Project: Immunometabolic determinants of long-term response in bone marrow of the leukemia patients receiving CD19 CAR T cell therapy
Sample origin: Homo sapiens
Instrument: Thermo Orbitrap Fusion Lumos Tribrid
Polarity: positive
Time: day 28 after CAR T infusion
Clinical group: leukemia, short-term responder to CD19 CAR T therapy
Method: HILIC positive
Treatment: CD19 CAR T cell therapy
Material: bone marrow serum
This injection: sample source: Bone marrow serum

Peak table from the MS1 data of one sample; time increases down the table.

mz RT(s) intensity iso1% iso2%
230.186 392 3.3e5 - -
232.056 392 2.0e5 - -
144.094 393 1.9e6 - -
258.206 393 2.1e5 - -
246.095 393 2.0e5 - -
225.085 393 1.2e6 - -
74.060 393 2.4e5 - -
166.157 393 2.2e5 - -
301.062 393 1.8e5 - -
94.065 394 6.4e5 - -
188.139 394 4.3e5 - -
313.061 394 3.7e5 - -
144.339 394 2.7e5 - -
537.879 394 2.4e5 - -
192.065 395 1.9e6 9 -
253.056 395 4.6e5 - -
145.979 395 2.8e5 - -
133.099 395 2.4e5 - -
142.261 395 2.4e5 - -
140.068 395 2.1e6 - -
309.179 395 1.8e6 15 -
203.150 395 1.0e6 - -
102.055 395 6.4e5 - -
136.076 395 6.3e5 - -
178.290 395 6.2e5 - -
231.074 395 4.5e5 - -
89.035 395 4.4e5 - -
143.865 395 4.0e5 - -
128.071 395 3.4e5 - -
82.065 395 2.3e5 - -
130.089 395 2.2e5 - -
230.139 395 2.2e5 - -
310.258 395 2.0e5 - -
283.163 396 1.8e6 - -
203.053 396 8.7e5 - -
220.133 396 7.8e5 - -
178.086 396 4.5e5 - -
106.086 396 1.6e6 - -
176.066 397 3.6e5 - -
158.067 397 2.3e5 - -
220.181 397 1.8e5 - -
85.028 398 4.1e5 - -
240.109 398 3.9e5 - -
112.062 398 2.9e5 - -
240.121 398 2.8e5 - -
302.196 398 2.7e5 - -
178.288 398 3.1e5 - -
202.217 398 2.5e5 - -
490.280 398 1.9e5 - -
184.090 399 1.0e6 - -
177.135 399 3.9e5 - -
301.170 399 1.8e5 - -
94.065 399 1.8e5 - -
156.042 399 1.9e6 - -
253.118 399 4.6e5 - -
287.046 399 3.8e5 - -
216.054 399 2.8e5 - -
162.124 399 1.8e5 - -
233.186 400 6.1e5 - -
263.139 400 5.5e5 - -
126.103 400 3.0e5 - -
96.044 400 1.9e5 - -
131.118 400 5.4e5 - -
140.071 401 9.8e5 - -
162.907 401 3.3e5 - -
80.948 401 2.2e5 - -
124.087 402 6.6e5 - -
245.037 402 3.9e5 - -
217.105 402 3.7e5 - -
211.144 402 2.7e5 - -
266.166 402 2.0e5 - -
178.290 402 1.9e5 - -
260.149 402 2.0e6 12 7
131.118 402 1.5e6 5 -
265.112 402 9.1e5 11 -
118.122 402 7.8e5 - -
125.107 402 7.8e5 - -
122.071 402 2.8e5 - -
345.143 402 1.9e5 - -
232.056 403 2.0e5 - -
158.154 403 1.9e5 - -
286.107 403 1.6e6 22 -
148.097 403 6.6e5 - -
381.106 403 4.5e5 23 -
203.139 403 3.5e5 - -
152.071 403 2.9e5 - -
240.102 403 2.7e5 - -
308.089 403 2.1e5 - -
118.065 403 2.0e5 - -
102.091 403 2.0e5 - -
122.081 404 5.5e5 - -
279.093 404 5.3e5 - -
108.048 404 4.2e5 - -
359.125 404 2.7e5 21 -
266.139 404 2.4e5 - -
111.016 404 2.3e5 - -
430.162 404 2.0e5 - -
133.105 404 2.1e6 5 -
89.034 404 1.5e6 - -
231.084 404 1.4e6 10 -
223.108 404 1.1e6 14 -
318.052 404 9.5e5 - -
118.123 404 6.9e5 - -
252.020 404 5.9e5 12 -
322.137 404 5.3e5 13 -
200.997 404 5.3e5 - -
176.066 404 4.8e5 - -
145.076 404 4.3e5 - -
209.102 404 4.1e5 - -
210.993 404 4.0e5 - -
301.061 404 2.9e5 - -
344.207 404 2.6e5 - -
516.066 404 2.3e5 - -
464.191 404 2.2e5 - -
140.002 405 1.6e6 4 -
300.156 405 7.1e5 14 -
163.054 405 4.6e5 - -
201.069 405 4.5e5 - -
80.049 405 3.2e5 - -
203.081 405 2.8e5 - -
158.012 405 2.4e5 - -
248.043 405 2.1e5 - -
119.090 406 1.4e6 - -
203.053 406 1.0e6 - -
122.081 406 5.6e5 - -
91.050 406 2.5e5 - -
146.980 406 1.8e5 - -
98.071 406 6.0e5 - -
218.092 406 4.3e5 - -
112.062 406 3.9e5 - -
228.196 406 2.2e5 - -
156.113 406 2.1e5 - -
577.185 407 1.4e6 33 -
199.001 407 1.3e6 - -
472.102 407 1.0e6 22 -
181.028 407 9.8e5 - -
125.107 407 9.3e5 - -
118.123 407 6.5e5 - -
88.076 407 5.7e5 - -
169.061 407 4.3e5 - -
72.081 407 4.3e5 - -
494.084 407 3.9e5 28 -
157.975 407 3.3e5 - -
200.023 407 3.3e5 - -
96.081 407 2.6e5 - -
100.087 407 2.5e5 - -
139.988 407 2.5e5 - -
104.992 407 2.4e5 - -
130.097 407 5.5e5 - -
75.055 407 3.4e5 - -
237.087 407 2.1e5 - -
168.077 407 1.9e5 - -
192.040 408 2.7e5 - -
334.026 408 2.4e5 - -
300.946 409 3.5e5 - -
208.014 409 1.7e6 - -
178.873 409 1.0e6 - -
94.930 409 1.0e6 - -
220.942 409 9.1e5 - -
233.079 409 8.7e5 - -
392.906 409 7.2e5 - -
182.888 409 7.0e5 - -
232.811 409 5.9e5 - -
312.902 409 5.5e5 - -
168.949 409 5.1e5 - -
189.052 409 5.0e5 - -
243.001 409 4.5e5 - -
241.998 409 4.2e5 - -
280.865 409 4.1e5 - -
403.968 409 3.9e5 - -
305.991 409 3.8e5 - -
424.283 409 3.7e5 - -
210.011 409 3.2e5 - -
343.224 409 3.0e5 - -
332.090 409 2.7e5 - -
290.884 410 8.6e5 - -
114.893 410 7.9e5 - -
372.829 410 6.4e5 - -
406.827 410 4.6e5 - -
514.872 410 4.3e5 - -
504.804 410 4.0e5 - -
374.827 410 3.0e5 - -
210.873 410 2.3e5 - -
460.882 410 2.1e5 - -
164.935 410 2.1e5 - -
178.290 410 8.6e5 - -
237.892 410 2.3e5 - -
308.850 411 2.1e6 - -
310.847 411 1.2e6 - -
264.928 411 4.5e5 - -
408.825 411 4.4e5 - -
79.990 411 4.0e5 - -
728.798 411 3.7e5 - -
190.912 411 3.3e5 - -
320.877 411 2.8e5 - -
219.947 411 2.6e5 - -
364.903 411 2.2e5 - -
386.866 411 2.1e5 - -
604.778 411 1.9e5 - -
166.951 411 2.1e6 - -
